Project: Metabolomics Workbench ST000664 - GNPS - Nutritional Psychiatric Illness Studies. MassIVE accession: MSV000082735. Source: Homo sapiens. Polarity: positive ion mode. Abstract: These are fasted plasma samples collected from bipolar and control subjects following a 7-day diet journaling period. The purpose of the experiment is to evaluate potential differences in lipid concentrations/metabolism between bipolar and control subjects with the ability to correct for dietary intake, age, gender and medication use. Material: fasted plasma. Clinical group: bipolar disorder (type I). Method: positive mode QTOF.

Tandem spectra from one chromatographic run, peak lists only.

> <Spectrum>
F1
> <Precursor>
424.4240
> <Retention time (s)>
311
# m/z, Abundance (%)
59.0638, 100
424.4258, 88
239.1446, 21
284.2897, 4
195.1221, 3
153.0019, 3
149.0226, 3
133.0869, 2

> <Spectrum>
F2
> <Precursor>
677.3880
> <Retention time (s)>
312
# m/z, Abundance (%)
184.0740, 100
185.0768, 37
186.0779, 17
659.5386, 4
125.0011, 3

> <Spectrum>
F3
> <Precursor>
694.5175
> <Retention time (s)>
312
# m/z, Abundance (%)
694.5137, 100
579.5331, 11
664.9803, 11
474.4641, 10
492.4771, 10
654.4124, 3
448.7825, 3
184.0754, 2
280.2646, 2
628.3923, 1
346.0120, 1
665.4741, 1
624.3961, 1
675.5370, 1

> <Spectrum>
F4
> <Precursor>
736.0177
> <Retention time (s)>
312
# m/z, Abundance (%)
677.5469, 100
736.0190, 30
184.0727, 25
697.5261, 20
706.0222, 12
676.5305, 11
185.0757, 9
638.4498, 9
514.4515, 7
698.5205, 6
675.5489, 5
186.0795, 5
678.5524, 5
701.1771, 4

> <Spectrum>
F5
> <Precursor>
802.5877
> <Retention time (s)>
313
# m/z, Abundance (%)
784.5783, 100
184.0735, 37
608.4597, 24
744.5612, 3
742.5009, 3
713.4949, 2

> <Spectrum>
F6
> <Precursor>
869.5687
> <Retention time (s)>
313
# m/z, Abundance (%)
675.5411, 100
184.0734, 21
869.5679, 18

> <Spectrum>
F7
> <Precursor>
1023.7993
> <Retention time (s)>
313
# m/z, Abundance (%)
675.5412, 100
697.5236, 78
1023.7913, 40
184.0725, 20
638.4493, 19
514.4554, 6
519.4850, 4
676.5397, 4
657.5131, 3
1005.6454, 3
689.5718, 2

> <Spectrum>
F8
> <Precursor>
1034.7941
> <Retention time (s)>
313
# m/z, Abundance (%)
697.5216, 100
1034.7906, 51
638.4490, 19
514.4617, 6
698.5295, 4

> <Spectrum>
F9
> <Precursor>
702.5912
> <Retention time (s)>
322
# m/z, Abundance (%)
184.0738, 100
185.0770, 41
684.5511, 10
125.0007, 6
700.3064, 5
86.0982, 3

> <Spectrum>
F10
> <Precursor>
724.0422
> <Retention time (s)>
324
# m/z, Abundance (%)
664.4669, 100
540.4730, 81
665.4693, 56
541.4768, 43
724.0423, 9
500.4816, 3
518.4909, 2
146.9802, 2

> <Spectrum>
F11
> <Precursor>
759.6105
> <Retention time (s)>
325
# m/z, Abundance (%)
701.5566, 100
184.0735, 28
759.6022, 18

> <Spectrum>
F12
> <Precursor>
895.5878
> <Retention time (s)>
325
# m/z, Abundance (%)
701.5573, 100
895.5835, 21
184.0733, 18

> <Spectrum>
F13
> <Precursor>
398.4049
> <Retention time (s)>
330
# m/z, Abundance (%)
59.0625, 100
398.4059, 32
381.3300, 6
340.3604, 4

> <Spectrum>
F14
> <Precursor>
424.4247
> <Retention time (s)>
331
# m/z, Abundance (%)
59.0633, 100
364.2600, 35
424.4244, 31
239.1525, 12
355.2546, 12
364.7610, 7
364.2001, 6
162.9474, 5
250.2500, 4
149.0267, 3
418.2051, 3
407.3436, 3
394.2777, 3
222.0269, 2

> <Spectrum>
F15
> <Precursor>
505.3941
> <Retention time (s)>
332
# m/z, Abundance (%)
59.0630, 100
505.3976, 50
470.3660, 7
447.3814, 6
445.3672, 4
195.0415, 3

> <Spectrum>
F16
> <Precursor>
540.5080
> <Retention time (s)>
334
# m/z, Abundance (%)
540.5061, 100
327.1989, 34
59.0626, 26
133.0838, 12
89.0636, 4
207.1282, 3
523.4536, 2
195.0329, 2
195.0483, 1

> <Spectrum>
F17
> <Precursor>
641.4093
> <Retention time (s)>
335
# m/z, Abundance (%)
195.0359, 100
371.0511, 17
641.4134, 11
389.0660, 9
565.0757, 8
253.0898, 7
116.9680, 6
565.1050, 3
165.0932, 2

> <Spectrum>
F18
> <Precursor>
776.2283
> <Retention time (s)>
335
# m/z, Abundance (%)
776.2242, 100
355.0705, 42
371.1017, 39
184.0736, 29
429.0847, 23
445.1186, 22
593.4536, 19
717.4424, 18
741.1934, 18
281.0505, 15
341.0197, 13
503.1037, 11
266.9983, 7
223.0623, 6

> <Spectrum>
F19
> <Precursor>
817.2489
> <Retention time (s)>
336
# m/z, Abundance (%)
817.2533, 100
59.0631, 11
759.5609, 6
371.0551, 3
184.0740, 3
653.4739, 1
403.1620, 1

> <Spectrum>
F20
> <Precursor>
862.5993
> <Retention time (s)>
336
# m/z, Abundance (%)
804.5505, 100
862.6079, 16
184.0731, 12

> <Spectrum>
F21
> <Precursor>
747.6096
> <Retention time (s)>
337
# m/z, Abundance (%)
689.5573, 100
184.0733, 39

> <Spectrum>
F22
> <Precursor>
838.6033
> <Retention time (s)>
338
# m/z, Abundance (%)
780.5514, 100
838.6019, 16
184.0723, 13

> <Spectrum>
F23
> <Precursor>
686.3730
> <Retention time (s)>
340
# m/z, Abundance (%)
686.3755, 100
258.0128, 89
184.0732, 18
545.5089, 10
256.0140, 8
545.4819, 5
257.0183, 4

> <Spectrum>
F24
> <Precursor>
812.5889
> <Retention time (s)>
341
# m/z, Abundance (%)
754.5365, 100
812.5886, 24
184.0735, 14

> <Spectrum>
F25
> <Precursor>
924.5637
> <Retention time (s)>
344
# m/z, Abundance (%)
730.5350, 100
924.5632, 25
184.0732, 11

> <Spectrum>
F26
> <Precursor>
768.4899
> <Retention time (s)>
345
# m/z, Abundance (%)
184.0729, 100
768.4797, 72
709.4172, 26
750.5267, 6
162.9537, 4
86.1002, 3
750.5528, 3
574.3096, 3

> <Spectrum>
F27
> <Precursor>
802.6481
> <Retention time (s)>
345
# m/z, Abundance (%)
743.4587, 100
619.4683, 93
219.1740, 27
184.0736, 22
220.1783, 16
597.4911, 10
785.5175, 6
146.9821, 5

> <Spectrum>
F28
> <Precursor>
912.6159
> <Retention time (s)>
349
# m/z, Abundance (%)
854.5658, 100
912.6157, 24
718.5361, 20
184.0729, 11
652.5347, 3

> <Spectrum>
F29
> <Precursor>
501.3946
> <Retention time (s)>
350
# m/z, Abundance (%)
483.3867, 100
341.3027, 36
117.0371, 18
409.3488, 15
427.3466, 6
466.3970, 4
458.9657, 2
217.1216, 2
199.1099, 2

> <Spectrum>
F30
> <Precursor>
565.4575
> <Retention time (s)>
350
# m/z, Abundance (%)
371.0526, 100
565.4555, 38
195.0374, 31
489.3953, 28
329.0077, 16
429.3792, 10
311.0041, 7
59.0648, 6
505.4289, 4
353.0400, 3
268.9511, 3
237.0775, 3
159.0152, 2
116.9691, 2

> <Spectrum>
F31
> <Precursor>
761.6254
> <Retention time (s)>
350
# m/z, Abundance (%)
703.5726, 100
184.0736, 26

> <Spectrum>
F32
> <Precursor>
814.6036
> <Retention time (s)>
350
# m/z, Abundance (%)
756.5495, 100
814.6002, 16
184.0734, 14

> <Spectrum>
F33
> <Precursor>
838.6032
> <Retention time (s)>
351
# m/z, Abundance (%)
780.5493, 100
838.6035, 14
184.0739, 13

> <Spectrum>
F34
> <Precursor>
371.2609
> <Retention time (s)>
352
# m/z, Abundance (%)
371.2660, 100
362.2605, 45
162.9466, 33
264.2706, 18
222.0205, 10
354.3789, 9
136.9292, 6
362.7319, 6
195.0348, 5
118.9228, 5
268.2627, 4
180.9583, 4
86.0996, 3
107.0884, 3

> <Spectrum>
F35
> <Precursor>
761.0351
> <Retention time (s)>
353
# m/z, Abundance (%)
703.5740, 100
184.0738, 28
761.0355, 22

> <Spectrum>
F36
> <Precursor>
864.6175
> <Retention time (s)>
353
# m/z, Abundance (%)
806.5693, 100
864.6253, 25
846.6168, 12
184.0739, 11
522.5120, 6
521.5099, 4
604.5372, 3
520.5067, 3
264.2699, 3

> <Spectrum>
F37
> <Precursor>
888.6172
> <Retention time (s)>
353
# m/z, Abundance (%)
830.5675, 100
628.5386, 26
888.6157, 19
184.0739, 9
627.5326, 4

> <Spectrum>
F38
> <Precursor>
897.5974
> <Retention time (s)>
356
# m/z, Abundance (%)
703.5718, 100
184.0736, 19
897.5988, 18

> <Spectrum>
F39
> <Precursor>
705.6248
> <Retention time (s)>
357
# m/z, Abundance (%)
184.0735, 100
185.0768, 51
186.0781, 24
687.5669, 8
125.0002, 4
703.3140, 4

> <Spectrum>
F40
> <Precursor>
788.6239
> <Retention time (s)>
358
# m/z, Abundance (%)
788.6207, 100
184.0731, 23
603.5314, 22
730.5328, 8
647.4992, 6
780.5512, 2
770.6184, 1

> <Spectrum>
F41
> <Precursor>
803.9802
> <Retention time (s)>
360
# m/z, Abundance (%)
745.5558, 100
184.0735, 28
783.5707, 16
782.5667, 15
621.4818, 7
744.5511, 6
745.4808, 6
784.5768, 5
185.0772, 3
746.5612, 3

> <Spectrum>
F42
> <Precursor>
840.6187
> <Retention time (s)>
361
# m/z, Abundance (%)
782.5657, 100
840.6190, 14
184.0740, 12

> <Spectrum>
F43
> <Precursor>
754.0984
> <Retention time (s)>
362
# m/z, Abundance (%)
184.0725, 100
725.5554, 73
703.5747, 47
707.5333, 39
666.4777, 35
708.5444, 29
706.5322, 26
745.4724, 20
726.5724, 14
542.4869, 13
745.5475, 10
746.5625, 10
704.5798, 10
707.5478, 7

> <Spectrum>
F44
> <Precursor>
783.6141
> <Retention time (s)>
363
# m/z, Abundance (%)
184.0738, 100
185.0770, 36
781.0487, 11
125.0008, 5
521.3428, 2
86.0983, 2

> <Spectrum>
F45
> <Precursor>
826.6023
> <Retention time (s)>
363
# m/z, Abundance (%)
768.5518, 100
826.5941, 48
184.0737, 17
627.5358, 3
808.5757, 2

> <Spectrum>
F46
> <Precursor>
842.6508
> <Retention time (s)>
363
# m/z, Abundance (%)
784.5736, 100
783.5703, 12
184.0735, 10
185.0775, 2

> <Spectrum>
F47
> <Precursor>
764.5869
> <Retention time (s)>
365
# m/z, Abundance (%)
706.5367, 100
184.0739, 24
623.5007, 23
337.2737, 2

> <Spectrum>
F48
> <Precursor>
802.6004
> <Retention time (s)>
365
# m/z, Abundance (%)
744.5512, 100
802.5956, 31
184.0741, 16
743.4582, 5
619.4673, 4

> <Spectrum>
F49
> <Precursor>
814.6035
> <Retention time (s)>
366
# m/z, Abundance (%)
756.5519, 100
814.5994, 20
184.0737, 14
629.5433, 4

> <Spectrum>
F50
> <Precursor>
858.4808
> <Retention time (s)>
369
# m/z, Abundance (%)
858.4830, 100
184.0731, 75
707.3788, 74
573.3042, 55
427.2519, 49
841.4481, 32
185.0764, 19
413.2181, 10
713.4907, 9
119.0858, 8
415.2125, 7
800.5736, 7
672.4465, 4
673.4666, 4

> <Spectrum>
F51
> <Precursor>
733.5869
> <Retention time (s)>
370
# m/z, Abundance (%)
184.0735, 100
185.0764, 30
731.1974, 6
125.0005, 4

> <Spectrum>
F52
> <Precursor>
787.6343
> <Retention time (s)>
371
# m/z, Abundance (%)
729.5880, 100
184.0728, 36
727.5604, 8
728.4630, 5
185.0774, 2
732.5462, 2
727.4628, 2
733.5436, 2
550.3333, 2

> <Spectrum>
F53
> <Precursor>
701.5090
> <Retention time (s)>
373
# m/z, Abundance (%)
683.5621, 100
521.5100, 45
684.4798, 29
264.2686, 25
265.2716, 20
503.5014, 11
520.5081, 9
184.0752, 8
539.5212, 5
119.0865, 4
282.2796, 3
283.2807, 2
505.5226, 2
252.2680, 2

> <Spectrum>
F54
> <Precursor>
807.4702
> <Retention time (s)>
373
# m/z, Abundance (%)
184.0741, 100
185.0769, 40
804.9785, 17
125.0012, 8
86.0989, 4
497.3434, 3
496.3402, 3
624.5060, 2

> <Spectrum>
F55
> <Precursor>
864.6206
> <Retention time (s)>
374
# m/z, Abundance (%)
806.5647, 100
864.6183, 14
184.0744, 11

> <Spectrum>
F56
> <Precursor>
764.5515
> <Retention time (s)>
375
# m/z, Abundance (%)
764.5500, 100
579.5329, 61
184.0736, 19
623.5021, 18

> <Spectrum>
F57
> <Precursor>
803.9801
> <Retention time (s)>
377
# m/z, Abundance (%)
782.5654, 100
783.5690, 87
184.0730, 71
758.5668, 51
784.5716, 25
621.4833, 20
745.4739, 19
185.0760, 6
599.5085, 2
759.5681, 2

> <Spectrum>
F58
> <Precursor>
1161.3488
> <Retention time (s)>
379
# m/z, Abundance (%)
782.5666, 100
758.5661, 73
759.5701, 12
806.5674, 12
783.5689, 11
184.0733, 10
780.5454, 8
781.5544, 7
1161.3385, 7
805.5551, 5
804.5565, 4

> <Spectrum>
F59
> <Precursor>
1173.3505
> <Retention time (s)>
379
# m/z, Abundance (%)
782.5644, 100
758.5671, 57
806.5648, 34
783.5662, 20
780.5544, 19
1173.3433, 17
184.0724, 13
759.5705, 13
804.5486, 12
805.5521, 12
830.5617, 9
781.5491, 8
796.5844, 5
808.5779, 3

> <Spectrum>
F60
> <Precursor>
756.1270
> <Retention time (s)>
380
# m/z, Abundance (%)
184.0732, 100
185.0773, 4
732.5380, 3
124.9993, 2
754.1251, 2
